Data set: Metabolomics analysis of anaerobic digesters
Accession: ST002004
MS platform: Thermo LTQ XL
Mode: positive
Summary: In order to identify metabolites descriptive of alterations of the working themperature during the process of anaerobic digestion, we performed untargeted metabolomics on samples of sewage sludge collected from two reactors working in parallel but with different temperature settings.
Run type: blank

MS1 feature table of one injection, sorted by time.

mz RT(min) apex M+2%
114.892 21.05 9.6e3 -
164.107 21.10 1.1e5 -
398.001 21.10 1.4e4 -
288.117 21.10 1.4e4 -
158.984 21.10 9.3e3 -
438.378 21.10 7.1e3 -
193.142 21.10 6.2e3 -
147.093 21.10 5.2e3 -
286.120 21.11 2.3e4 -
286.107 21.11 2.0e4 -
268.097 21.11 1.7e4 -
609.175 21.11 1.1e4 -
60.045 21.11 8.7e3 -
79.029 21.11 6.9e3 -
164.117 21.13 2.6e4 -
81.987 21.13 2.5e4 -
358.367 21.13 1.4e4 -
164.140 21.13 1.3e4 -
83.060 21.13 1.3e4 -
267.171 21.13 1.2e4 -
164.128 21.13 9.6e3 -
155.154 21.13 8.6e3 -
64.015 21.14 1.0e5 -
164.121 21.14 1.6e4 -
98.975 21.14 9.2e3 -
79.991 21.14 7.6e3 -
61.047 21.16 8.4e3 -
286.122 21.17 1.2e4 -
180.978 21.17 9.4e3 -
120.966 21.17 7.2e3 -
195.122 21.19 9.7e3 -
164.085 21.19 6.8e3 -
114.091 21.20 1.7e4 -
120.966 21.20 1.3e4 -
138.938 21.20 1.0e4 -
77.004 21.20 6.0e3 -
325.072 21.22 1.9e4 -
178.125 21.25 2.5e4 -
164.124 21.25 1.5e4 -
256.973 21.25 7.6e3 -
146.094 21.26 2.1e4 -
104.106 21.26 1.1e4 -
83.060 21.26 8.8e3 -
218.996 21.26 8.7e3 -
74.096 21.28 1.2e5 -
77.071 21.28 1.5e4 -
288.117 21.28 1.4e4 -
268.097 21.28 1.3e4 -
330.336 21.28 9.8e3 -
194.571 21.28 8.3e3 -
124.087 21.28 6.7e3 -
112.895 21.29 2.4e4 -
98.975 21.29 7.7e3 -
286.108 21.31 1.9e4 -
81.044 21.31 7.0e3 -
105.042 21.31 6.1e3 -
217.049 21.32 5.1e3 -
81.987 21.34 2.4e4 -
166.116 21.34 1.1e4 -
60.057 21.35 1.1e4 -
321.131 21.35 5.1e3 -
164.120 21.37 1.6e4 -
482.404 21.37 7.3e3 -
328.321 21.37 5.9e3 -
286.253 21.37 5.0e3 -
449.216 21.38 8.4e3 -
218.996 21.40 7.9e3 -
286.106 21.41 1.8e4 -
609.175 21.41 7.8e3 -
163.132 21.41 5.9e3 -
195.122 21.41 4.8e3 -
74.096 21.43 1.2e5 -
286.102 21.43 8.5e3 -
56.049 21.43 7.6e3 -
267.172 21.43 5.0e3 -
164.106 21.44 8.3e4 -
243.287 21.44 6.5e3 -
260.044 21.44 5.5e3 -
465.733 21.44 5.4e3 -
247.209 21.46 5.8e3 -
59.067 21.46 5.4e3 -
166.106 21.49 2.2e5 -
88.075 21.49 6.8e4 -
146.093 21.49 1.9e4 -
286.122 21.50 1.5e4 -
262.201 21.50 9.2e3 -
289.113 21.50 9.0e3 -
80.993 21.50 8.8e3 -
138.938 21.50 8.6e3 -
158.012 21.52 2.7e4 -
364.091 21.52 2.3e4 -
326.065 21.52 1.1e4 -
124.086 21.52 9.4e3 -
224.128 21.52 8.9e3 -
158.987 21.52 6.4e3 -
107.055 21.52 6.0e3 -
274.237 21.52 5.9e3 -
285.973 21.52 5.8e3 -
269.098 21.52 5.7e3 -
325.072 21.53 1.8e4 -
59.058 21.53 1.2e4 -
372.347 21.53 1.0e4 -
480.279 21.53 7.5e3 -
204.016 21.53 7.1e3 -
59.061 21.55 1.6e4 -
399.999 21.55 9.9e3 -
256.973 21.56 7.9e3 -
172.152 21.58 8.6e3 -
213.934 21.58 5.5e3 -
101.071 21.59 8.0e4 -
146.094 21.59 1.9e4 -
326.068 21.59 1.4e4 -
609.175 21.59 7.8e3 -
158.153 21.59 6.2e3 -
449.216 21.61 7.9e3 -
218.996 21.62 7.7e3 -
165.109 21.64 3.3e5 -
204.015 21.64 7.9e3 -
114.091 21.65 1.7e4 -
263.178 21.65 6.1e3 -
207.159 21.67 1.0e4 -
260.044 21.67 8.2e3 -
81.044 21.67 8.2e3 -
164.079 21.68 2.0e4 -
164.095 21.68 1.1e4 -
180.978 21.68 6.7e3 -
61.047 21.68 6.1e3 -
178.125 21.70 2.8e4 -
384.082 21.70 9.8e3 -
164.088 21.70 8.6e3 -
354.941 21.70 6.9e3 -
158.984 21.71 5.3e3 -
164.114 21.73 6.2e4 -
183.047 21.73 1.6e4 -
288.117 21.73 1.4e4 -
241.049 21.73 5.1e3 -
118.086 21.74 6.6e4 -
100.112 21.74 6.4e3 -
158.986 21.76 4.9e3 -
139.989 21.78 6.9e3 -
164.107 21.79 1.1e5 -
117.113 21.79 1.8e4 -
286.107 21.79 1.8e4 -
268.097 21.79 1.5e4 -
165.115 21.79 1.4e4 -
247.209 21.79 8.3e3 -
267.172 21.79 7.1e3 -
123.091 21.81 3.1e5 -
286.106 21.82 2.4e4 -
164.134 21.82 5.8e3 -
270.094 21.82 5.6e3 -
170.128 21.85 2.3e4 -
243.287 21.85 8.1e3 -
147.097 21.85 5.5e3 -
399.999 21.85 5.3e3 -
98.975 21.87 8.0e3 -
325.072 21.88 1.6e4 -
164.127 21.88 7.6e3 -
287.116 21.90 1.3e5 -
458.347 21.90 2.7e4 -
268.097 21.90 1.9e4 -
163.132 21.90 5.2e3 -
609.175 21.91 1.0e4 -
60.057 21.91 8.1e3 -
204.015 21.93 6.1e3 -
69.044 21.93 5.9e3 -
286.254 21.93 5.5e3 -
241.049 21.94 8.4e3 -
164.140 21.96 1.3e4 -
370.331 21.96 8.9e3 -
79.029 21.96 5.6e3 -
207.159 21.97 7.0e3 -
95.060 21.97 6.7e3 -
164.049 21.99 2.6e4 -
163.968 21.99 2.3e4 -
286.107 21.99 2.1e4 -
164.089 21.99 8.1e3 -
526.430 21.99 6.4e3 -
164.171 22.00 2.6e4 -
268.098 22.00 1.6e4 -
131.162 22.00 9.5e3 -
222.151 22.00 6.8e3 -
155.154 22.00 5.6e3 -
277.105 22.00 5.0e3 -
164.354 22.00 4.9e3 -
286.121 22.02 1.4e4 -
164.096 22.02 9.5e3 -
81.044 22.02 9.3e3 -
109.076 22.03 6.5e3 -
60.057 22.05 7.3e3 -
269.101 22.06 7.4e3 -
104.107 22.06 6.9e3 -
172.152 22.06 6.1e3 -
208.990 22.08 8.4e3 -
158.154 22.08 7.0e3 -
200.023 22.09 3.6e5 -
146.093 22.09 1.6e4 -
267.172 22.09 8.7e3 -
164.129 22.09 7.6e3 -
199.188 22.09 5.3e3 -
316.985 22.11 8.1e3 -
330.336 22.11 7.7e3 -
60.044 22.12 3.6e5 -
164.102 22.12 1.9e4 -
164.083 22.12 7.3e3 -
98.975 22.12 5.9e3 -
77.071 22.14 8.3e3 -
260.043 22.14 6.5e3 -
105.042 22.14 6.1e3 -
74.096 22.15 9.9e4 -
166.114 22.15 1.8e4 -
399.999 22.15 1.3e4 -
130.058 22.15 8.7e3 -
131.162 22.15 8.4e3 -
567.329 22.15 4.8e3 -
59.061 22.17 1.5e4 -
199.180 22.17 1.0e4 -
288.117 22.17 9.7e3 -
480.280 22.18 5.6e3 -
67.029 22.18 4.8e3 -
88.075 22.20 7.0e4 -
117.113 22.20 2.5e4 -
75.099 22.20 7.1e3 -
155.154 22.21 5.7e3 -
286.106 22.23 1.7e4 -
104.107 22.24 8.8e3 -
194.569 22.24 5.6e3 -
415.324 22.26 6.7e3 -
80.993 22.26 6.5e3 -
193.143 22.26 6.3e3 -
81.987 22.27 2.5e4 -
56.049 22.27 8.8e3 -
195.122 22.27 7.6e3 -
208.990 22.27 7.2e3 -
164.088 22.27 5.2e3 -
165.109 22.29 3.4e5 -
325.073 22.29 1.5e4 -
243.287 22.29 7.0e3 -
79.029 22.30 5.9e3 -
100.112 22.30 5.0e3 -
286.120 22.32 1.6e4 -
391.284 22.32 8.9e3 -
77.070 22.32 6.9e3 -
268.103 22.33 1.4e4 -
288.117 22.33 1.2e4 -
325.072 22.35 1.3e4 -
207.159 22.35 9.2e3 -
158.153 22.35 7.1e3 -
316.985 22.35 5.9e3 -
59.067 22.35 5.0e3 -
165.109 22.36 3.5e5 -
326.068 22.36 1.5e4 -
281.188 22.36 6.7e3 -
164.079 22.38 2.0e4 -
268.097 22.38 1.9e4 -
124.094 22.38 1.3e4 -
328.320 22.38 7.7e3 -
455.346 22.39 1.5e4 -
438.378 22.39 7.7e3 -
194.569 22.39 6.6e3 -
289.110 22.39 6.3e3 -
151.096 22.41 7.9e3 -
164.104 22.42 2.8e4 -
164.079 22.44 2.1e4 -
164.140 22.44 2.1e4 -
325.072 22.44 1.5e4 -
330.336 22.44 1.1e4 -
166.116 22.44 9.6e3 -
267.172 22.44 7.3e3 -
80.993 22.44 6.3e3 -
178.125 22.45 2.3e4 -
74.096 22.47 8.9e4 -
81.987 22.47 2.3e4 -
164.130 22.47 5.6e3 -
243.288 22.48 7.5e3 -
158.985 22.48 5.2e3 -
88.075 22.50 7.3e4 -
242.087 22.50 1.6e4 -
60.057 22.50 8.8e3 -
77.004 22.50 7.9e3 -
165.109 22.52 3.5e5 -
112.895 22.52 2.5e4 -
288.117 22.52 1.1e4 -
269.100 22.52 6.4e3 -
147.097 22.52 6.1e3 -
260.222 22.52 5.2e3 -
146.094 22.53 2.7e4 -
326.067 22.53 1.2e4 -
370.331 22.53 8.9e3 -
164.140 22.55 1.6e4 -
372.347 22.55 9.7e3 -
104.107 22.55 7.3e3 -
281.189 22.55 7.2e3 -
114.893 22.55 6.9e3 -
114.091 22.56 1.4e4 -
263.178 22.56 7.2e3 -
131.162 22.56 7.1e3 -
286.127 22.56 5.8e3 -
164.094 22.58 1.0e4 -
164.087 22.58 6.9e3 -
158.153 22.58 5.9e3 -
164.117 22.59 2.2e4 -
164.098 22.59 1.4e4 -
164.127 22.59 9.0e3 -
74.096 22.61 1.0e5 -
247.209 22.61 7.1e3 -
289.112 22.64 1.1e4 -
79.029 22.64 1.0e4 -
546.398 22.64 8.4e3 -
463.302 22.64 7.6e3 -
224.128 22.65 1.1e4 -
378.321 22.65 8.7e3 -
267.172 22.65 8.5e3 -
222.152 22.65 6.3e3 -
268.097 22.68 2.4e4 -
77.071 22.68 9.2e3 -
391.224 22.68 7.3e3 -
194.568 22.68 5.0e3 -
208.990 22.70 9.0e3 -
415.324 22.70 7.0e3 -
164.130 22.70 6.5e3 -
164.129 22.70 6.5e3 -
117.113 22.71 3.5e4 -
406.202 22.71 1.2e4 -
183.047 22.71 7.1e3 -
268.103 22.73 1.3e4 -
370.331 22.73 9.2e3 -
164.106 22.76 8.8e4 -
164.113 22.76 7.6e4 -
59.061 22.76 2.1e4 -
286.122 22.76 1.3e4 -
394.352 22.76 6.2e3 -
256.964 22.77 7.2e3 -
459.350 22.77 6.3e3 -
100.112 22.77 4.9e3 -
325.072 22.79 1.6e4 -
172.152 22.79 8.3e3 -
164.115 22.80 2.9e4 -
82.052 22.80 6.1e3 -
118.086 22.82 9.9e4 -
74.096 22.82 9.1e4 -
164.080 22.82 7.4e3 -
195.122 22.82 7.1e3 -
164.106 22.83 5.0e4 -
419.277 22.83 7.3e3 -
274.237 22.83 7.2e3 -
60.057 22.83 7.0e3 -
101.071 22.85 9.4e4 -
164.171 22.85 2.5e4 -
164.049 22.86 2.3e4 -
370.331 22.86 5.9e3 -
328.320 22.86 5.1e3 -
146.099 22.88 9.6e3 -
204.141 22.89 1.0e4 -
262.201 22.89 6.2e3 -
60.044 22.91 3.2e5 -
167.110 22.91 1.2e4 -
183.047 22.91 9.1e3 -
104.107 22.92 8.6e3 -
165.109 22.94 3.4e5 -
246.206 22.94 4.7e4 -
286.120 22.94 2.1e4 -
286.106 22.94 2.1e4 -
130.058 22.94 8.2e3 -
503.333 22.94 5.6e3 -
96.921 22.94 5.0e3 -
77.004 22.95 6.7e3 -
206.991 22.97 9.2e3 -
267.172 22.97 7.3e3 -
526.431 22.97 5.4e3 -
105.042 22.98 4.8e3 -
449.216 23.00 1.3e4 -
95.060 23.01 6.6e3 -
164.106 23.03 7.4e4 -
219.018 23.03 5.8e3 -
167.963 23.04 7.8e3 -
199.180 23.06 1.1e4 -
124.086 23.06 1.0e4 -
81.987 23.07 2.0e4 -
81.044 23.07 8.1e3 -
247.209 23.07 7.0e3 -
79.029 23.07 5.4e3 -
287.116 23.09 1.1e5 -
194.117 23.09 8.0e3 -
131.162 23.09 6.2e3 -
59.059 23.12 2.8e4 -
268.103 23.12 1.2e4 -
482.404 23.12 9.6e3 -
59.061 23.13 1.8e4 -
325.072 23.13 1.3e4 -
124.094 23.13 1.3e4 -
459.350 23.13 8.5e3 -
124.095 23.16 8.8e3 -
182.031 23.18 5.2e3 -
114.091 23.21 1.3e4 -
164.126 23.21 8.5e3 -
81.044 23.21 7.4e3 -
100.112 23.21 5.3e3 -
192.141 23.23 3.2e4 -
325.073 23.23 2.1e4 -
